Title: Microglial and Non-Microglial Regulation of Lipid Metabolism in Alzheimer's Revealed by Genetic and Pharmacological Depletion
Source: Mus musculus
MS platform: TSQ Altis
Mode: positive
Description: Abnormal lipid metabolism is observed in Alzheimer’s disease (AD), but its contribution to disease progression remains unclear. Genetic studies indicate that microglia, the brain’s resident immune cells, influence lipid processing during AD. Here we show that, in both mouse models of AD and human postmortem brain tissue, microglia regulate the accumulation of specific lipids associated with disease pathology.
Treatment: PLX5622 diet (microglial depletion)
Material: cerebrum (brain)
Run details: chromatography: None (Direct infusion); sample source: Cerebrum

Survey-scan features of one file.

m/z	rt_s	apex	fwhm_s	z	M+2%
603.7	582	6.1e5	9	-	-
691.5	582	5.7e5	14	-	-
645.8	582	5.7e5	22	-	-
934.8	582	4.6e5	10	-	-
443.2	582	4.2e5	60	-	-
929.2	582	4.1e5	10	-	-
357.1	582	4.1e5	60	-	-
605.3	582	4.0e5	171	-	-
977.6	582	4.0e5	167	-	-
959.9	582	3.6e5	17	-	-
882.6	583	6.7e5	349	-	-
391.2	583	6.3e5	60	-	-
712.1	583	6.3e5	12	-	-
621.5	583	6.0e5	25	-	-
439.2	583	5.3e5	60	-	-
409.2	583	5.1e5	60	-	-
715.4	583	5.0e5	175	-	-
574.5	583	4.6e5	47	-	-
949.8	583	4.3e5	34	-	-
407.2	583	4.2e5	60	-	-
685.5	583	3.8e5	174	-	-
369.1	584	7.8e5	60	1	-
453.2	584	6.7e5	60	-	-
651.5	584	6.0e5	38	-	-
930.4	584	5.0e5	31	-	-
489.2	584	4.7e5	59	-	-
978.7	584	4.5e5	162	-	-
543.1	584	4.4e5	236	-	-
441.2	584	4.1e5	59	-	-
662.8	584	3.7e5	20	-	-
922.1	584	3.6e5	12	-	-
495.2	584	3.6e5	59	-	-
690.0	586	5.7e5	35	-	-
896.9	586	5.2e5	10	-	-
938.5	586	4.8e5	12	-	-
717.8	586	4.7e5	22	-	-
501.2	586	4.6e5	184	-	-
602.3	586	4.5e5	169	-	-
972.1	586	4.3e5	13	-	-
387.1	586	4.2e5	60	-	-
431.2	586	4.2e5	60	-	-
432.2	586	4.0e5	60	-	-
627.4	586	3.8e5	40	-	-
486.3	586	3.7e5	49	-	-
663.9	586	3.5e5	13	-	-
445.2	587	5.1e5	60	-	-
411.1	587	5.0e5	60	-	-
565.2	587	4.6e5	52	-	-
874.3	587	4.2e5	13	-	-
569.4	587	4.0e5	176	-	-
938.9	587	3.8e5	25	-	-
574.1	587	3.8e5	13	-	-
595.4	588	7.3e5	197	-	-
405.2	588	6.4e5	60	-	-
599.5	588	4.9e5	8	-	-
990.7	588	4.5e5	18	-	-
971.4	588	4.1e5	22	-	-
982.7	588	3.8e5	8	-	-
942.8	590	4.7e5	13	-	-
943.6	590	4.5e5	321	-	-
941.4	590	4.3e5	23	-	-
560.3	590	3.5e5	185	-	-
366.2	591	8.6e5	60	-	-
491.3	591	6.2e5	60	-	-
745.0	591	5.7e5	8	-	-
661.3	591	4.6e5	12	-	-
994.7	591	4.2e5	310	-	-
594.4	591	4.1e5	187	-	-
964.8	591	4.1e5	10	-	-
876.2	591	3.9e5	132	-	-
625.0	591	3.8e5	10	-	-
429.2	591	3.5e5	60	-	-
451.0	592	6.8e5	60	-	-
717.5	592	5.7e5	16	-	-
575.0	592	5.4e5	16	-	-
936.6	592	4.8e5	183	-	-
423.2	592	4.5e5	60	-	-
954.7	592	4.2e5	146	-	-
583.4	592	4.1e5	13	-	-
622.3	592	3.9e5	143	-	-
640.4	592	3.6e5	30	-	-
363.2	593	5.3e6	60	-	-
653.3	593	9.3e5	9	-	-
730.6	593	9.0e5	209	-	-
881.6	593	4.8e5	334	-	-
924.5	593	4.7e5	21	-	-
381.1	593	4.3e5	60	-	-
960.6	593	4.3e5	154	-	-
967.8	593	4.2e5	10	-	-
992.7	593	4.2e5	173	-	-
413.1	593	3.9e5	60	-	-
415.2	593	3.9e5	60	-	-
975.3	593	3.8e5	9	-	-
913.7	595	1.0e6	178	-	-
459.3	595	8.0e5	60	1	-
359.2	595	6.8e5	60	-	-
375.1	595	6.7e5	60	-	-
744.6	595	6.0e5	156	-	-
427.2	595	4.4e5	60	-	-
637.8	595	3.9e5	138	-	-
